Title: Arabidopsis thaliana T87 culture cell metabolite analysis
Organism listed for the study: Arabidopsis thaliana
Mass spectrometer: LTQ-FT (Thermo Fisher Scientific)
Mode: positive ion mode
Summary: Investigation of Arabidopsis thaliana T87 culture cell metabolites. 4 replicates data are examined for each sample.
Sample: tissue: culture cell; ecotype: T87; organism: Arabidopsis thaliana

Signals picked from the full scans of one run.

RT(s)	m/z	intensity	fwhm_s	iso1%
2494	216.117	4.1e3	11	-
2495	811.310	3.4e4	10	49
2495	409.163	3.1e4	12	31
2495	387.181	2.2e4	11	24
2495	432.231	1.2e4	12	-
2495	445.234	6.4e3	11	-
2495	216.119	5.3e3	9	-
2495	387.174	3.3e3	14	-
2495	216.120	3.2e3	10	-
2496	404.207	2.4e4	10	29
2496	795.337	2.2e4	9	-
2496	433.242	2.0e4	12	-
2496	266.232	1.7e4	13	-
2498	294.264	5.1e4	19	21
2498	252.217	1.0e4	8	-
2499	272.191	4.4e3	15	-
2501	682.402	7.5e3	10	-
2503	250.209	5.3e3	17	-
2504	294.264	5.3e4	7	-
2504	271.188	2.4e4	86	-
2504	928.321	5.5e3	10	61
2504	324.207	4.4e3	5	-
2505	594.280	8.2e3	17	-
2505	464.673	2.9e3	13	-
2505	464.169	2.8e3	4	-
2506	928.354	3.7e4	12	52
2506	464.681	1.5e4	12	75
2507	464.177	5.0e3	6	-
2508	294.264	5.3e4	27	-
2510	704.524	9.6e3	74	-
2511	464.688	2.0e3	6	-
2512	224.184	2.6e3	8	-
2516	709.479	5.2e3	16	-
2517	207.159	2.7e3	4	-
2519	469.280	8.5e3	10	-
2520	504.307	2.1e4	11	-
2520	525.247	1.1e4	9	-
2520	252.156	5.7e3	13	-
2520	250.209	4.9e3	10	-
2521	990.601	3.4e4	9	48
2521	509.262	1.5e4	12	-
2521	487.281	1.3e4	11	-
2521	973.575	1.1e4	7	-
2521	252.159	1.0e4	11	40
2521	571.243	8.5e3	11	-
2521	243.645	4.4e3	10	-
2521	243.643	4.2e3	10	-
2521	254.635	4.2e3	7	-
2522	325.237	1.9e4	10	-
2522	252.160	6.4e3	11	-
2522	711.498	4.8e3	12	-
2522	990.562	4.5e3	9	-
2522	254.634	4.0e3	14	-
2522	243.647	3.9e3	10	-
2523	249.206	2.8e4	114	-
2523	532.349	1.6e4	11	-
2523	504.324	1.4e4	11	-
2523	252.157	7.0e3	11	-
2523	254.637	6.8e3	10	-
2523	730.540	6.7e3	14	-
2523	497.778	5.7e3	6	-
2523	295.263	4.2e3	10	-
2524	505.310	5.4e3	13	-
2524	510.265	5.0e3	9	-
2524	325.233	3.6e3	8	-
2525	487.298	6.0e3	10	-
2526	1156.686	6.8e3	5	-
2529	670.383	6.4e3	10	60
2530	675.357	5.2e4	10	37
2530	653.375	4.7e4	11	33
2530	271.188	2.0e4	7	-
2531	653.358	6.4e3	7	-
2531	335.201	4.6e3	11	-
2531	326.687	4.2e3	8	-
2531	337.679	4.0e3	9	-
2532	698.433	6.7e3	11	-
2532	491.322	6.1e3	9	-
2535	294.264	5.0e4	49	-
2538	266.232	1.8e4	73	-
2542	702.508	8.5e3	51	-
2543	294.265	3.4e4	5	28
2543	686.484	5.8e3	20	-
2545	595.289	1.2e4	12	-
2545	713.513	3.5e3	32	-
2546	617.271	7.5e3	9	-
2546	476.277	6.0e3	11	-
2546	577.278	4.0e3	9	-
2546	456.684	3.8e3	5	-
2547	391.285	6.5e3	56	-
2547	250.209	5.4e3	11	-
2547	612.315	4.7e3	10	-
2547	207.159	3.8e3	18	-
2550	294.270	1.4e3	14	-
2551	252.217	1.1e4	63	-
2555	272.191	4.1e3	35	-
2555	224.186	3.3e3	10	-
2556	294.264	4.8e4	5	19
2556	728.523	5.4e3	25	-
2558	249.207	8.6e3	9	-
2559	688.501	6.7e3	37	-
